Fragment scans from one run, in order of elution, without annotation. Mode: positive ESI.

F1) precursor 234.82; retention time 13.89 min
49.13|0.39 112.92|0.40 114.89|0.52 120.89|0.42 124.89|0.50 131.93|0.41 134.87|0.41 138.88|0.49 148.85|0.54 154.84|0.45
157.85|0.48 165.81|0.46 168.88|0.40 180.82|0.44 182.87|0.49 183.85|0.40 184.87|0.44 191.81|0.49 193.85|0.64 194.91|0.49
198.82|0.69 200.83|0.55 210.81|0.54 214.83|0.58 216.84|0.42 217.82|0.46 231.81|0.42 234.82|1.00

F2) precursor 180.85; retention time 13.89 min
60.84|0.38 97.91|0.43 113.90|1.00 113.94|0.43 116.87|0.41 118.89|0.50 120.96|0.53 121.90|0.29 130.93|0.35 133.92|0.41
136.74|0.22 138.89|0.39 138.92|0.23 140.87|0.35 141.89|0.54 151.04|0.32 158.88|0.43 166.88|0.36 171.96|0.40 175.87|0.39
176.88|0.38 178.80|0.28

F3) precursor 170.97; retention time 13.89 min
110.01|0.20 111.66|0.27 112.93|0.31 116.87|0.24 119.79|0.05 129.99|0.28 130.93|0.20 134.87|1.00 149.93|0.21 152.86|0.32

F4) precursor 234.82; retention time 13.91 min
66.69|0.43 107.94|0.33 115.87|0.45 124.92|0.33 125.86|0.34 130.92|0.38 135.87|0.34 136.84|0.33 145.38|0.43 165.82|0.35
168.83|0.41 168.87|0.57 176.83|0.37 178.82|0.58 184.81|0.36 186.83|0.36 190.85|0.40 194.83|0.44 194.85|0.42 194.88|0.36
195.80|0.37 197.81|0.41 198.82|0.58 203.82|0.41 216.82|0.63 217.82|0.32 230.79|0.38 234.82|1.00

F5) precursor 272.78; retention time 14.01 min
49.33|0.15 77.89|0.30 83.41|0.18 112.93|0.16 113.90|0.17 125.03|0.18 138.89|0.23 142.87|0.26 156.88|0.27 170.82|0.14
177.92|0.24 178.83|0.35 179.83|0.26 181.77|0.15 197.80|0.24 198.82|0.19 200.81|0.13 205.33|0.21 213.32|0.22 214.83|0.22
216.82|0.73 221.28|0.19 222.45|0.31 234.82|1.00 240.76|0.29 252.81|0.18 264.80|0.20 269.76|0.27

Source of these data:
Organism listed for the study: Bryozoans and Tunicates
MS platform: maXis
Study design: Benthic interaction samples (mostly bryozoans and tunicates) were collected from ARMS plates in Moorea.
Preparation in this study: Extracted with ethyl acetate and methanol; UPLC-MS/MS on a Bruker maXis qTOF.
This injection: extract: ethyl acetate and methanol; method: UPLC-MS/MS qTOF maXis; setting: ARMS plates, Moorea, Pacific Ocean
Project: Moorea Interactions 2014 UPLC-MS/MS qTOF Maxis
Accession: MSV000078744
